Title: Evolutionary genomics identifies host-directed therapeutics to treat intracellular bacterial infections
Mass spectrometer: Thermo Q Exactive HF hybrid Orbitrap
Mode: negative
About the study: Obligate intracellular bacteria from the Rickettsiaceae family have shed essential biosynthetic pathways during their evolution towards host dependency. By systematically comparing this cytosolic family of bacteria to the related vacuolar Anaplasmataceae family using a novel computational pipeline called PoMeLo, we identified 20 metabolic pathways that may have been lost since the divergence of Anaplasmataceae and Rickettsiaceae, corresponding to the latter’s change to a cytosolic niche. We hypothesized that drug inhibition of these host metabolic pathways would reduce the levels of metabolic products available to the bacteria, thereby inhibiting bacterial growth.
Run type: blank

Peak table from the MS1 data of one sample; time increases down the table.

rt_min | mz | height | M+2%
8.71 | 131.0461 | 9.6e4 | -
8.71 | 211.0758 | 9.5e4 | -
8.71 | 232.9442 | 7.3e4 | -
8.71 | 264.8818 | 6.4e4 | -
8.71 | 284.9164 | 6.3e4 | -
8.71 | 258.9158 | 5.8e4 | -
8.71 | 136.8629 | 5.8e4 | -
8.71 | 180.9729 | 5.1e4 | -
8.71 | 177.9030 | 4.6e4 | -
8.71 | 134.8650 | 1.0e5 | -
8.71 | 316.8534 | 7.3e4 | -
8.71 | 294.8712 | 5.7e4 | -
8.72 | 279.9129 | 7.7e4 | -
8.72 | 239.0340 | 6.7e4 | -
8.73 | 131.0539 | 5.1e5 | -
8.73 | 238.9606 | 6.5e4 | -
8.73 | 126.9049 | 4.8e5 | -
8.74 | 323.1316 | 2.3e5 | -
8.74 | 426.0223 | 2.0e5 | -
8.74 | 249.0542 | 2.0e5 | -
8.74 | 398.9377 | 1.3e5 | -
8.74 | 168.9905 | 1.3e5 | -
8.74 | 301.1492 | 1.1e5 | -
8.74 | 525.1098 | 9.3e4 | -
8.74 | 355.0685 | 6.9e4 | -
8.74 | 149.5783 | 6.9e4 | -
8.74 | 147.0298 | 6.7e4 | -
8.74 | 292.0054 | 5.7e4 | -
8.74 | 148.5530 | 5.7e4 | -
8.75 | 205.0000 | 2.9e5 | -
8.75 | 419.0955 | 2.3e5 | -
8.75 | 320.1122 | 2.2e5 | -
8.75 | 451.0330 | 2.2e5 | -
8.75 | 246.0354 | 2.1e5 | -
8.75 | 441.0774 | 2.1e5 | -
8.75 | 104.0686 | 1.6e5 | -
8.75 | 133.0666 | 1.3e5 | -
8.75 | 192.0230 | 1.0e5 | -
8.75 | 132.0574 | 9.3e4 | -
8.75 | 174.9467 | 9.2e4 | -
